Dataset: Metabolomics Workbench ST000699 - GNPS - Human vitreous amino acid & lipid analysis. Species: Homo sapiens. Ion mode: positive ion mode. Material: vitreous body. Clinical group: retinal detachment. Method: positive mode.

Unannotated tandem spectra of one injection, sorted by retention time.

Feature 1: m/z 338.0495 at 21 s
71.035/0.22, 73.031/0.05, 88.059/0.18
90.057/0.05, 90.067/0.02, 105.085/0.05
107.082/0.01, 119.065/0.03, 124.033/0.01
141.056/0.01, 143.056/0.01, 177.033/1.00
179.031/0.95, 183.031/0.15, 194.057/0.03
195.032/0.04, 196.052/0.03, 201.039/0.13
220.016/0.01, 228.993/0.02, 230.035/0.04
232.031/0.10, 246.998/0.02, 265.007/0.41
269.982/0.01, 283.028/0.04, 285.033/0.16
297.055/0.02, 321.013/0.03, 321.033/0.02
321.067/0.05, 321.132/0.01, 336.035/0.01

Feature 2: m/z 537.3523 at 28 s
151.087/0.01, 202.968/0.01, 281.052/0.01
295.012/0.02, 425.128/0.01, 425.146/0.01
455.172/0.05, 455.202/0.01, 537.353/1.00

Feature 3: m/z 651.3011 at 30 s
119.092/0.02, 219.176/0.16, 220.175/0.06
265.111/0.02, 265.122/0.01, 265.140/0.08
265.183/0.04, 265.190/0.02, 265.232/0.04
388.189/0.02, 404.252/0.02, 409.151/0.11
409.164/0.03, 409.199/0.02, 425.136/1.00
425.195/0.04, 547.113/0.02, 588.948/0.02
651.307/0.16

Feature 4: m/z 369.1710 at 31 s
59.065/0.03, 105.067/0.30, 105.076/0.11
143.084/0.02, 144.926/0.10, 218.896/0.12
221.015/0.12, 287.124/0.46, 287.182/0.04
309.070/0.15, 369.175/1.00

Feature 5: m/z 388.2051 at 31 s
69.037/0.01, 77.038/0.01, 78.040/0.01
79.056/0.03, 81.037/0.01, 83.049/0.01
85.034/0.01, 88.113/0.02, 93.070/0.01
94.075/0.01, 103.055/0.02, 105.070/1.00
106.073/0.63, 111.050/0.02, 119.048/0.05
120.052/0.02, 121.065/0.08, 122.068/0.08
129.055/0.04, 137.059/0.01, 145.052/0.01
147.063/0.03, 267.121/0.02, 268.131/0.05
281.102/0.02, 282.104/0.05, 307.112/0.01
370.182/0.01, 371.323/0.03

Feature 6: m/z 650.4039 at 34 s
105.070/0.02, 119.084/0.17, 129.059/0.02
135.083/0.06, 147.071/0.02, 203.139/0.02
219.174/0.65, 219.209/0.01, 234.185/0.03
236.128/0.01, 267.124/0.03, 281.139/0.10
295.114/0.02, 387.183/0.13, 397.208/0.03
404.208/0.06, 413.897/0.01, 415.211/0.88
416.223/0.01, 432.235/0.38, 432.279/0.01
437.191/0.04, 438.200/0.05, 650.403/1.00

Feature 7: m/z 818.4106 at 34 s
105.070/0.01, 119.086/0.11, 135.080/0.03
267.122/0.02, 281.138/0.06, 295.117/0.01
387.180/0.26, 397.200/0.01, 404.206/0.15
415.211/1.00, 432.238/0.49, 818.410/0.20

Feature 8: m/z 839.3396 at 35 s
425.136/0.26, 453.167/1.00, 839.338/0.13

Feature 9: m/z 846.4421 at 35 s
119.086/0.13, 135.081/0.05, 281.139/0.11
295.117/0.03, 397.201/0.03, 413.886/0.02
415.211/1.00, 432.237/0.40, 846.439/0.14

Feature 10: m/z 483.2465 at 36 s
69.047/0.50, 119.088/0.16, 120.089/0.02
135.078/0.06, 316.910/0.04, 415.214/0.54
423.217/0.05, 483.250/1.00

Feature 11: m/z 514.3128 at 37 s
83.087/0.01, 100.113/0.19, 119.087/0.06
124.994/0.01, 133.067/0.01, 135.080/0.02
185.012/0.01, 233.048/0.01, 259.065/0.01
260.065/0.02, 277.078/0.01, 278.078/0.01
281.140/0.01, 380.119/0.01, 415.209/0.11
453.159/0.01, 454.161/0.08, 472.167/0.01
497.181/0.01, 512.679/0.01, 514.315/1.00

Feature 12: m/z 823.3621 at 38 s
409.162/0.20, 437.194/1.00, 453.169/0.01
823.368/0.21

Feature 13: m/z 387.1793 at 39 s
69.035/0.02, 77.039/0.01, 79.054/0.02
83.049/0.02, 85.028/0.01, 91.056/0.02
93.071/0.03, 99.045/0.01, 103.053/0.02
105.070/0.75, 106.135/0.01, 111.039/0.02
119.048/0.02, 119.084/0.03, 121.065/0.13
129.056/0.02, 133.068/0.03, 145.047/0.01
147.064/0.01, 147.077/0.01, 175.016/0.18
181.026/0.01, 185.094/0.01, 219.140/0.02
227.052/0.03, 231.076/0.02, 263.102/0.01
265.117/0.01, 267.120/0.03, 275.071/0.05
281.097/0.02, 281.111/0.01, 331.132/0.52
331.162/0.02, 369.158/0.05, 387.184/1.00

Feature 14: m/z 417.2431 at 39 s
91.055/0.02, 92.059/0.02, 107.083/0.01
108.089/0.02, 109.090/0.01, 117.068/0.01
118.072/0.01, 119.085/1.00, 119.115/0.01
120.089/0.63, 121.091/0.16, 133.064/0.02
134.068/0.01, 135.081/0.06, 136.084/0.05
137.085/0.03, 281.137/0.02, 282.145/0.02
283.144/0.02, 283.155/0.01, 295.113/0.01
296.126/0.02, 297.121/0.01, 399.210/0.02

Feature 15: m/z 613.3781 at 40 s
74.099/0.04, 100.077/0.01, 119.086/0.03
199.125/0.01, 199.181/1.00, 226.209/0.03
415.213/0.05, 551.145/0.12, 553.109/0.04
553.137/0.09

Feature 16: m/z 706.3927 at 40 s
119.085/0.01, 135.079/0.01, 219.172/0.04
274.178/0.12, 292.190/1.00, 292.226/0.04
415.211/0.07, 416.226/0.03, 432.239/0.06
433.229/0.01, 437.170/0.01, 437.190/0.04
438.203/0.05, 453.161/0.04, 454.171/0.02
706.394/0.13

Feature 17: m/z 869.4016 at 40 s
453.168/0.41, 454.171/0.60, 455.169/1.00

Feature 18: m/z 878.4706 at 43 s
119.085/0.08, 135.080/0.02, 149.096/0.04
281.138/0.05, 295.116/0.01, 397.205/0.02
415.211/1.00, 432.236/0.36, 437.189/0.01
447.204/0.28, 464.198/0.01, 464.236/0.07
464.266/0.03, 861.360/0.01, 878.462/0.14

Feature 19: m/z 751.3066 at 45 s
337.103/0.16, 337.146/0.03, 337.227/0.02
432.237/0.01, 435.798/0.02, 437.193/1.00
438.197/0.01, 439.201/0.02, 453.162/0.02
611.157/0.01, 629.079/0.02, 689.250/0.01
751.310/0.13

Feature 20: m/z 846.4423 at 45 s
119.086/0.11, 135.081/0.03, 281.139/0.08
295.118/0.02, 397.201/0.02, 413.886/0.01
415.212/1.00, 432.238/0.34, 846.441/0.11

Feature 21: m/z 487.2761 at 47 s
59.063/0.17, 73.078/0.04, 88.115/0.01
100.114/0.01, 119.087/0.03, 135.080/0.01
338.956/0.01, 416.223/0.01, 427.145/0.01
427.170/0.02, 427.213/0.01, 469.182/0.02
470.210/0.04, 485.721/0.01, 487.281/1.00

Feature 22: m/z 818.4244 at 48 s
119.086/0.07, 135.080/0.02, 281.137/0.03
331.130/0.11, 387.193/1.00, 404.219/0.25
415.211/0.61, 432.238/0.22, 801.402/0.04
818.424/0.26

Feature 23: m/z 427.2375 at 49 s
59.064/0.31, 97.077/0.01, 427.236/1.00

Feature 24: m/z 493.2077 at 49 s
59.063/0.02, 117.008/0.01, 133.065/0.01
165.031/0.03, 175.017/0.04, 181.023/0.02
227.055/0.01, 231.077/0.01, 257.060/0.01
275.069/0.04, 313.120/0.03, 321.025/0.03
331.130/0.29, 339.035/0.02, 339.055/0.02
369.181/0.02, 377.093/0.13, 387.192/0.16
395.103/0.30, 433.153/0.16, 451.163/1.00
476.302/0.01, 493.211/0.69

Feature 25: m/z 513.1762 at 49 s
56.966/0.01, 110.976/0.01, 124.991/0.02
136.990/0.02, 155.002/0.01, 167.008/0.01
185.010/0.03, 215.041/0.02, 217.054/0.01
229.054/0.03, 233.049/0.06, 245.047/0.04
247.061/0.01, 251.056/0.01, 259.064/0.02
275.061/0.02, 277.083/0.01, 289.070/0.02
289.082/0.01, 293.065/0.01, 305.084/0.01
307.084/0.02, 319.087/0.11, 377.112/0.01
379.109/0.09, 379.137/0.01, 423.136/0.01
435.149/0.02, 453.159/0.53, 453.191/0.03
454.164/0.03, 471.153/0.01, 471.173/0.03
496.187/0.01, 496.214/0.06, 513.178/1.00

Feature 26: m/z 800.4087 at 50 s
119.085/0.12, 135.080/0.03, 281.137/0.06
313.120/0.12, 369.182/0.56, 386.209/0.27
397.209/0.01, 415.211/1.00, 432.238/0.21
800.413/0.18

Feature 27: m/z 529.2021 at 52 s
409.173/0.22, 416.209/0.02, 473.144/1.00
529.208/0.30

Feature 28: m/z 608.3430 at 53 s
102.128/0.14, 194.114/0.02, 194.160/0.01
195.119/0.01, 263.130/0.01, 313.110/0.02
387.195/0.01, 415.216/0.02, 437.196/0.04
548.102/0.01, 552.268/0.04, 552.295/0.06
591.226/0.02, 591.260/0.03, 608.347/1.00

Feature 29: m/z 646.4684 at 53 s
89.062/0.02, 119.087/0.02, 133.086/0.01
171.180/0.02, 175.100/0.01, 177.107/0.03
215.199/0.02, 230.248/0.11, 231.249/0.06
232.122/0.01, 232.173/0.02, 232.251/0.01
259.221/0.01, 283.163/0.01, 360.160/0.01
437.195/0.01, 503.292/0.03, 503.315/0.03
542.208/0.01, 629.205/0.01, 629.447/0.13
629.480/0.06, 646.469/1.00

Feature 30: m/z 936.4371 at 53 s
119.084/0.09, 133.069/0.01, 135.078/0.04
281.137/0.05, 393.086/0.03, 397.202/0.06
415.213/1.00, 432.228/0.23, 432.260/0.10
437.194/0.29, 438.197/0.21, 449.149/0.51
466.172/0.10, 505.200/0.06, 521.376/0.02
522.237/0.34, 522.361/0.12, 874.337/0.06
919.379/0.02, 919.419/0.06, 919.479/0.06

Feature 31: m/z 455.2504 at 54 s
59.062/0.31, 59.082/0.01, 59.091/0.01
119.088/0.03, 155.075/0.01, 337.205/0.02
350.897/0.01, 438.235/0.02, 438.318/0.02
455.252/1.00

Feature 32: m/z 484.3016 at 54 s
69.049/0.04, 70.049/0.01, 88.079/0.01
88.113/0.63, 100.114/0.03, 119.082/0.03
283.176/0.02, 350.160/0.02, 449.355/0.02
467.361/0.08, 484.301/1.00

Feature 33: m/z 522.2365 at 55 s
260.992/0.06, 337.023/0.12, 393.085/0.44
449.149/1.00, 466.176/0.02, 505.214/0.09
522.236/0.13

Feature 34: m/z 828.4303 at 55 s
119.086/0.18, 135.078/0.01, 187.111/0.03
207.108/0.01, 247.137/0.02, 263.126/0.11
263.155/0.02, 281.136/0.03, 397.203/1.00
399.196/0.03, 414.228/1.00, 414.270/0.02
415.212/0.42, 417.704/0.01, 427.213/0.01
432.238/0.20, 437.190/0.05, 438.183/0.02
438.204/0.02, 460.277/0.01, 529.216/0.01
811.496/0.01, 828.436/0.28

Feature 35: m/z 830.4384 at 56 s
119.085/0.14, 120.089/0.02, 135.079/0.03
265.139/0.03, 279.123/0.02, 281.141/0.10
327.251/0.05, 343.130/0.11, 360.183/0.03
397.202/0.04, 397.213/0.02, 398.198/0.12
399.193/0.87, 399.238/0.03, 399.259/0.02
414.225/0.11, 415.214/1.00, 416.217/0.32
416.245/0.13, 432.238/0.26, 434.248/0.06
437.189/0.07, 488.249/0.03, 708.208/0.01
830.447/0.20

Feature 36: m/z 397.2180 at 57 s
65.038/0.02, 83.051/0.02, 88.112/0.02
91.054/0.02, 105.069/0.01, 107.084/0.02
111.041/0.02, 119.085/1.00, 129.047/0.02
133.061/0.04, 133.073/0.02, 135.082/0.06
157.101/0.02, 159.117/0.05, 187.113/0.01
199.118/0.04, 216.947/0.07, 217.124/0.06
247.131/0.05, 256.968/0.07, 263.129/0.17
274.971/0.05, 337.208/0.11

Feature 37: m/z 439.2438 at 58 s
111.042/0.06, 119.084/1.00, 133.066/0.36
232.966/0.08, 256.963/0.25, 261.114/0.65
305.170/0.16, 338.211/0.10, 439.246/0.53

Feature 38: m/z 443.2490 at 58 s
59.063/1.00, 119.083/0.04, 119.087/0.02
119.094/0.01, 120.091/0.05, 135.084/0.05
145.096/0.05, 147.116/0.11, 163.116/0.01
172.943/0.01, 234.974/0.06, 322.986/0.05
326.393/0.07, 338.933/0.04, 338.996/0.15
357.008/0.04, 357.024/0.06, 407.344/0.02

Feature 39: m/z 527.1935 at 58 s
119.085/0.03, 334.138/0.02, 397.109/0.04
421.197/0.09, 453.179/0.08, 454.174/0.11
467.179/0.08, 471.130/1.00

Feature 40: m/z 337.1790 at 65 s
59.063/1.00, 119.081/0.30, 133.066/0.93
159.118/0.06, 186.954/0.18, 187.113/0.09
214.958/0.13, 214.973/0.10, 216.951/0.27
247.174/0.21, 256.958/0.36, 258.963/0.07
274.974/0.07, 278.181/0.30, 281.091/0.30
337.181/0.69
